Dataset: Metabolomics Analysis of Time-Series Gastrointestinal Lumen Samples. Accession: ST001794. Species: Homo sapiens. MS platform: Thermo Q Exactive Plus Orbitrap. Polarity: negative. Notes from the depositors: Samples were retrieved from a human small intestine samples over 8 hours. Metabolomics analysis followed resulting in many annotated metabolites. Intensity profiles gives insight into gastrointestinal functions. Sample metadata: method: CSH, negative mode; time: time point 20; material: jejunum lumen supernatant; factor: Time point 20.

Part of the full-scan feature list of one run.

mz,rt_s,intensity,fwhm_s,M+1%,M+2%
268.9001,36,1.3e5,3,-,-
211.2259,37,2.3e5,4,-,-
309.1517,37,1.3e5,3,-,-
255.1952,37,8.5e4,3,-,-
239.0582,37,2.0e5,2,-,-
135.0340,37,1.8e5,5,-,-
243.1952,37,1.1e5,3,-,-
156.9418,37,3.2e5,111,-,-
471.1160,37,1.7e5,2,-,-
379.1541,37,1.5e5,3,-,-
370.8668,37,1.1e5,7,-,-
418.9111,37,1.0e5,14,-,-
293.2110,38,1.7e5,2,-,-
235.9519,38,7.7e4,7,-,-
233.9226,39,2.6e5,13,-,-
292.8901,39,3.0e5,68,-,-
183.1374,39,1.6e5,3,-,-
336.9083,39,1.3e5,7,-,-
283.2012,39,1.1e5,2,-,-
213.1353,39,1.1e5,5,-,-
329.2109,39,8.7e4,2,-,-
197.0470,39,8.0e4,8,-,-
234.9194,40,3.9e5,69,-,-
116.9327,40,2.4e5,5,-,-
415.3047,40,1.1e5,4,-,-
137.0257,40,2.5e5,4,-,-
323.1671,40,1.1e5,5,-,-
135.0341,40,2.0e5,5,-,-
207.1374,40,1.5e5,2,-,-
358.1496,40,1.5e5,4,-,-
482.3007,40,9.4e4,3,-,-
431.2185,41,6.8e5,2,29,30
143.9765,41,8.4e4,3,-,-
339.2160,42,5.8e5,2,-,-
481.2972,42,3.0e5,3,-,-
212.0995,42,1.5e5,10,-,-
309.1727,42,6.8e5,2,-,-
212.0206,42,6.6e5,3,-,-
476.2760,42,2.4e5,2,-,-
369.1255,42,1.8e5,3,-,-
371.2420,42,1.3e5,2,-,-
157.0853,42,1.3e5,3,-,-
329.2106,43,3.7e5,2,-,-
236.9150,43,1.3e5,12,-,-
485.1318,43,4.6e5,3,-,-
393.1699,43,3.0e5,4,-,-
487.1283,43,1.0e5,3,-,-
146.0230,43,7.9e4,13,-,-
212.0547,43,4.2e5,9,-,-
144.9728,43,2.5e5,44,-,-
238.9103,43,7.6e4,8,-,-
305.1955,44,5.0e5,2,-,-
118.0281,44,1.2e5,6,-,-
358.9447,44,1.0e5,3,-,-
142.9771,45,4.3e5,13,-,-
535.3078,45,2.9e5,3,28,-
240.8693,45,1.4e5,7,-,-
142.0393,45,9.5e4,2,-,-
185.1531,45,3.5e5,1,-,-
319.2263,45,2.7e5,1,-,-
197.1532,45,2.5e5,1,-,-
227.2003,45,1.5e5,3,-,-
132.8661,45,1.0e5,3,-,-
368.2452,46,1.5e5,4,-,-
215.0808,46,1.1e5,2,-,-
139.0382,46,2.5e5,2,-,-
124.9666,47,2.6e5,27,-,-
213.0161,47,8.1e4,4,-,-
126.9995,47,2.3e5,10,-,-
498.2875,48,7.9e4,3,-,-
137.0257,48,2.8e5,8,-,-
287.9101,49,1.1e5,5,-,-
212.1022,49,9.2e4,9,-,-
211.2234,49,1.3e5,3,-,-
292.9446,50,2.1e5,54,-,-
159.9738,50,8.7e4,3,-,-
114.9345,50,2.6e5,18,-,-
137.0257,51,2.4e5,3,-,-
269.2476,51,9.7e4,4,-,-
212.0513,51,1.9e5,16,-,-
434.9300,51,1.0e5,4,-,-
236.8687,51,7.6e4,2,-,-
396.9289,52,1.7e5,19,-,-
194.9045,52,1.2e5,18,-,-
203.9439,52,1.1e5,3,-,-
327.1786,52,1.3e5,4,-,-
238.8689,52,9.1e4,3,-,-
235.9519,52,8.7e4,4,-,-
507.2706,52,1.2e5,2,-,-
316.9221,52,1.0e5,2,-,-
290.9029,52,9.6e4,4,-,-
279.2314,52,8.8e4,4,-,-
220.0187,53,1.2e5,5,-,-
217.0377,53,8.8e4,7,-,-
212.0478,53,1.7e5,3,-,-
326.1861,54,4.5e5,5,9,-
141.9808,54,1.5e5,12,-,-
118.9678,54,8.8e4,2,-,-
297.9963,54,7.2e4,9,-,-
294.8865,54,7.7e4,11,-,-
271.2268,55,1.0e5,6,-,-
270.9249,55,8.3e4,3,-,-
265.1466,55,8.4e4,3,-,-
212.1055,55,6.9e4,4,-,-
312.8968,56,1.1e5,3,-,-
240.8693,56,1.2e5,10,-,-
213.1345,56,1.2e5,15,-,-
197.0471,56,8.6e4,11,-,-
204.9400,56,1.3e5,9,-,-
293.8898,56,9.0e4,3,-,-
201.9479,57,1.7e5,34,-,-
358.1497,57,1.5e5,7,-,-
246.9799,57,1.4e5,11,-,-
212.0480,57,1.3e5,9,-,-
256.9557,57,1.0e5,2,-,-
272.9206,57,9.1e4,3,-,-
286.9724,57,6.5e4,5,-,-
295.2265,57,2.2e5,7,-,-
367.2143,57,1.2e5,2,-,-
212.0512,58,1.7e5,4,-,-
237.8699,58,1.1e5,3,-,-
123.9702,58,8.0e4,5,-,-
494.8967,59,7.7e4,2,-,-
116.9707,60,2.3e5,32,-,-
415.2239,60,1.5e5,3,-,-
212.0957,60,2.2e5,15,-,-
148.1115,60,1.2e5,10,-,-
145.0489,60,1.0e5,2,-,-
279.2316,60,9.4e4,5,-,-
218.0050,60,1.7e5,23,-,-
353.2109,61,1.1e5,2,-,-
297.1517,61,8.4e4,14,-,-
307.1936,62,3.8e5,4,-,-
212.0514,62,1.8e5,6,-,-
297.2420,62,3.4e5,6,-,-
456.3345,62,2.2e5,4,-,-
480.3789,62,2.1e5,5,-,-
552.3283,62,1.6e5,3,-,-
411.2402,62,1.3e5,3,-,-
260.9156,62,1.0e5,2,-,-
268.9000,62,9.5e4,4,-,-
315.9257,62,9.0e4,4,-,-
238.9103,62,8.8e4,2,-,-
197.0471,62,8.4e4,4,-,-
337.2039,63,2.9e5,3,-,-
737.3945,63,2.2e5,5,47,-
227.2005,63,8.5e4,5,-,-
364.8876,63,1.0e5,5,-,-
677.3734,63,9.8e4,5,-,-
116.0237,63,9.7e4,3,-,-
142.0393,63,9.1e4,10,-,-
121.0277,63,8.7e4,8,-,-
602.3443,64,2.1e5,5,-,-
240.8693,64,1.5e5,13,-,-
713.3499,64,1.4e5,5,-,-
233.1535,64,1.1e5,4,-,-
143.9766,64,1.1e5,5,-,-
242.9840,64,8.2e4,10,-,-
381.0077,64,7.9e4,5,-,-
202.9442,64,5.0e5,58,-,-
443.2996,64,9.3e4,3,-,-
211.2263,65,1.8e5,17,-,-
290.9028,65,8.8e4,2,-,-
578.3441,66,4.5e5,4,26,-
309.1826,66,1.3e5,3,-,-
164.0450,66,8.0e4,3,-,-
299.2578,66,3.3e5,8,-,-
124.9666,66,2.4e5,37,-,-
414.8857,66,1.6e5,24,-,-
434.9303,66,9.2e4,3,-,-
307.1877,66,9.0e4,3,-,-
119.0233,66,7.7e4,11,-,-
324.2166,67,1.7e5,4,-,-
295.1899,67,8.4e4,4,-,-
310.9008,67,3.1e5,38,-,-
412.8942,67,1.1e5,6,-,-
235.9521,67,9.1e4,2,-,-
137.0258,68,3.5e5,19,-,-
213.1323,68,1.2e5,2,-,-
114.9346,68,2.2e5,22,-,-
116.9268,68,1.9e5,49,-,-
540.3281,68,1.1e5,2,-,-
221.1533,68,8.2e4,3,-,-
200.9483,68,2.1e5,6,-,-
135.0342,69,2.2e5,31,-,-
215.0811,69,8.8e4,8,-,-
213.1846,69,2.9e5,9,-,-
139.0053,69,2.5e5,24,-,-
434.8594,69,1.6e5,8,-,-
275.2007,69,1.0e5,3,-,-
418.9115,69,9.7e4,25,-,-
474.8517,69,9.4e4,18,-,-
464.2760,70,6.1e5,4,20,-
381.2300,70,2.4e5,5,-,-
578.3442,71,6.6e5,4,31,-
212.0513,71,1.6e5,2,-,-
213.1363,71,1.0e5,7,-,-
336.8970,71,1.0e5,6,-,-
159.9739,71,8.7e4,14,-,-
213.0201,71,1.5e5,33,-,-
324.2166,71,1.5e5,4,-,-
354.9236,71,8.5e4,5,-,-
391.2238,72,3.3e5,5,-,-
137.0258,72,3.0e5,4,-,-
287.9102,72,1.2e5,3,-,-
272.9207,73,8.7e4,5,-,-
311.9003,73,8.1e4,14,-,-
256.9556,73,7.9e4,9,-,-
374.8929,74,2.3e5,43,-,-
490.8709,74,8.4e4,3,-,-
473.2806,74,3.1e5,3,30,-
359.2425,74,2.5e5,4,-,-
211.2266,74,1.8e5,3,-,-
285.1848,74,1.4e5,4,-,-
197.0471,74,1.0e5,5,-,-
265.1467,74,8.7e4,6,-,-
136.9350,74,9.8e4,3,-,-
123.9702,74,8.2e4,5,-,-
363.2195,75,1.5e5,4,-,-
237.8699,75,1.2e5,6,-,-
497.2864,75,3.2e5,5,39,-
321.2090,76,2.2e5,4,-,-
604.3600,76,1.5e5,3,29,-
628.2816,76,1.4e5,3,-,-
211.2231,76,1.1e5,4,-,-
212.1262,76,4.9e5,4,-,-
546.2792,76,3.4e5,4,30,-
425.2563,76,2.0e5,5,-,-
486.2581,76,1.0e5,3,-,-
415.3048,76,8.5e4,6,-,-
351.2196,77,4.0e5,5,13,-
137.0258,77,3.5e5,5,-,-
554.3439,77,3.3e5,3,36,-
220.0189,77,1.5e5,3,-,-
279.2316,77,9.9e4,3,-,-
220.9550,77,9.7e4,6,-,-
135.0343,78,2.4e5,9,-,-
299.0049,78,1.6e5,6,-,-
409.2434,78,7.2e4,14,-,-
417.2394,79,1.9e5,4,16,-
496.8883,79,8.4e4,5,-,-
352.9274,80,1.1e5,3,-,-
316.9226,80,9.8e4,3,-,-
469.2823,80,1.2e5,4,-,-
336.9628,80,1.1e5,2,-,-
305.0219,80,9.8e4,10,-,-
276.9417,81,1.0e5,2,-,-
463.3267,81,8.3e4,3,-,-
347.2422,81,1.0e5,2,-,-
283.1093,82,9.0e4,5,-,-
381.2030,82,4.5e5,3,30,-
137.0257,82,2.7e5,4,-,-
319.2263,82,1.5e5,4,-,-
313.2160,82,1.2e5,3,-,-
599.3182,82,1.2e5,4,-,-
142.0185,83,2.3e5,3,-,-
135.0341,83,2.0e5,4,-,-
357.1590,83,1.5e5,3,-,-
282.2507,83,1.0e5,8,-,-
269.2476,83,9.4e4,2,-,-
383.2197,83,9.4e4,3,-,-
395.1877,83,6.6e5,4,27,25
473.1648,83,2.8e5,3,-,-
575.3415,83,2.5e5,3,22,-
164.0449,83,1.1e5,9,-,-
155.9452,84,3.6e5,82,-,-
551.2968,84,2.7e5,4,22,-
211.2261,84,1.4e5,6,-,-
232.9780,84,4.6e5,106,-,-
205.1582,84,4.5e5,7,-,-
137.0258,84,4.0e5,9,-,-
298.1288,84,9.2e4,4,-,-
142.9772,84,4.4e5,55,-,-
480.3074,84,3.3e5,4,34,-
524.2973,84,2.9e5,6,37,-
166.0313,84,2.3e5,8,-,-
530.2998,84,1.7e5,4,-,-
332.2690,84,1.6e5,4,-,-
138.5860,84,1.4e5,4,-,-
184.0419,85,4.0e5,8,-,-
262.0198,85,1.8e5,8,-,-
537.3286,85,1.5e5,3,-,-
622.3316,85,1.4e5,3,-,-
220.0188,85,1.3e5,5,-,-
344.2790,85,1.3e5,4,-,-
212.0581,85,6.4e5,85,-,-
212.0514,85,2.6e5,16,-,-
556.3242,85,1.5e5,3,-,-
491.2372,85,1.4e5,2,-,-
304.2093,85,1.4e5,3,-,-
171.1010,86,5.9e5,4,-,-
293.1744,86,3.9e5,6,14,-
139.0053,86,3.6e5,4,-,-
636.3470,86,3.6e5,3,38,-
368.2453,86,2.9e5,5,-,-
391.2238,86,1.7e5,4,-,-
469.2641,86,1.7e5,5,-,-
213.1324,86,1.3e5,6,-,-
140.9815,86,1.2e5,3,-,-
370.2426,86,1.1e5,3,-,-
265.1465,86,1.1e5,7,-,-
395.2453,87,3.8e5,4,-,-
236.9150,87,1.5e5,5,-,-
213.0183,87,1.2e5,6,-,-
174.9604,87,1.1e5,4,-,-
215.0667,87,7.0e4,3,-,-
451.1805,87,2.1e5,3,-,-
154.9494,87,6.6e4,12,-,-
359.2190,88,4.6e5,4,-,-
178.9434,88,1.2e5,3,-,-
373.2035,88,3.2e5,3,-,-
335.1746,88,1.1e5,3,-,-
173.0803,88,9.8e4,2,-,-
234.8706,89,9.7e4,9,-,-
360.2223,89,1.1e5,3,-,-
269.2476,89,8.9e4,5,-,-
268.9000,90,1.0e5,12,-,-
323.1880,90,3.3e5,3,-,-
325.1831,90,3.0e5,11,19,27
607.3835,90,1.5e5,4,-,-
391.2065,90,1.3e5,3,-,-
246.9799,90,1.3e5,3,-,-
295.1878,90,1.3e5,2,-,-
575.3417,90,1.2e5,2,-,-
211.2267,91,2.0e5,3,-,-
256.2350,91,1.7e5,9,-,-
253.2161,91,1.1e5,3,-,-
135.0342,92,2.2e5,9,-,-
116.9708,92,1.9e5,18,-,-
171.1375,92,1.4e5,7,-,-
288.9076,93,2.9e5,13,-,-
316.9222,93,9.4e4,10,-,-
118.9678,93,1.1e5,7,-,-
395.2185,93,2.7e5,3,-,-
137.0258,94,3.8e5,7,-,-
409.2037,94,3.2e5,3,16,15
157.0853,94,1.7e5,4,-,-
186.1123,94,8.4e4,2,-,-
439.2715,94,2.6e5,4,-,-
265.2161,94,2.0e5,4,-,-
566.3439,94,1.5e5,3,-,-
140.9815,94,1.1e5,4,-,-
201.9479,95,1.1e5,4,-,-
409.2334,95,2.0e5,3,-,-
212.1026,95,1.2e5,7,-,-
116.9328,95,1.2e5,5,-,-
501.1962,95,1.2e5,4,-,-
423.2188,95,9.2e4,3,-,-
393.2936,96,9.6e4,3,-,-
118.0281,96,9.2e4,2,-,-
363.2085,96,9.0e4,2,-,-
213.1356,96,1.3e5,8,-,-
260.9155,97,9.5e4,3,-,-
568.3597,97,5.2e5,3,25,-
387.2293,97,1.7e5,3,-,-
396.8750,97,8.4e4,3,-,-
411.2735,97,3.7e5,3,-,-
142.0031,97,7.6e4,7,-,-
352.9275,98,1.1e5,7,-,-
212.0481,98,1.6e5,7,-,-
199.1691,99,1.1e5,3,-,-
483.2976,99,1.1e5,3,-,-
358.9447,99,1.1e5,4,-,-
137.0258,100,3.4e5,2,-,-
139.0053,100,3.3e5,4,-,-
436.2815,100,1.9e5,2,-,-
135.0342,100,1.8e5,7,-,-
474.8519,100,1.0e5,7,-,-
409.2036,100,3.7e5,3,-,-
395.2185,100,1.9e5,2,-,-
487.1808,100,1.5e5,2,-,-
411.1995,100,1.2e5,2,-,-
341.2680,101,2.3e5,4,-,-
186.1122,101,1.1e5,2,-,-
412.8941,101,6.3e4,19,-,-
489.2757,101,2.2e5,4,-,-
178.9435,101,1.1e5,3,-,-
265.1467,101,1.0e5,5,-,-
212.0991,101,1.5e5,15,-,-
414.8857,102,1.5e5,5,-,-
212.0547,102,3.1e5,7,-,-
197.0471,103,1.1e5,5,-,-
389.2294,103,9.1e4,2,-,-
411.2734,103,2.6e5,4,-,-
218.0050,104,1.6e5,4,-,-
194.9045,104,9.9e4,3,-,-
288.9076,104,2.9e5,13,-,-
213.0211,104,1.3e5,6,-,-
279.2316,104,1.3e5,3,-,-
201.9480,104,1.2e5,2,-,-
411.2046,104,9.6e4,3,-,-
139.0053,104,3.0e5,13,-,-
417.2218,104,1.4e5,3,-,-
213.0188,104,1.3e5,20,-,-
427.1805,105,3.4e5,3,16,-
135.0342,105,2.0e5,8,-,-
321.2032,105,1.5e5,4,-,-
585.4904,105,1.4e5,2,-,-
311.1751,105,1.3e5,3,-,-
293.2087,105,1.0e5,1,-,-
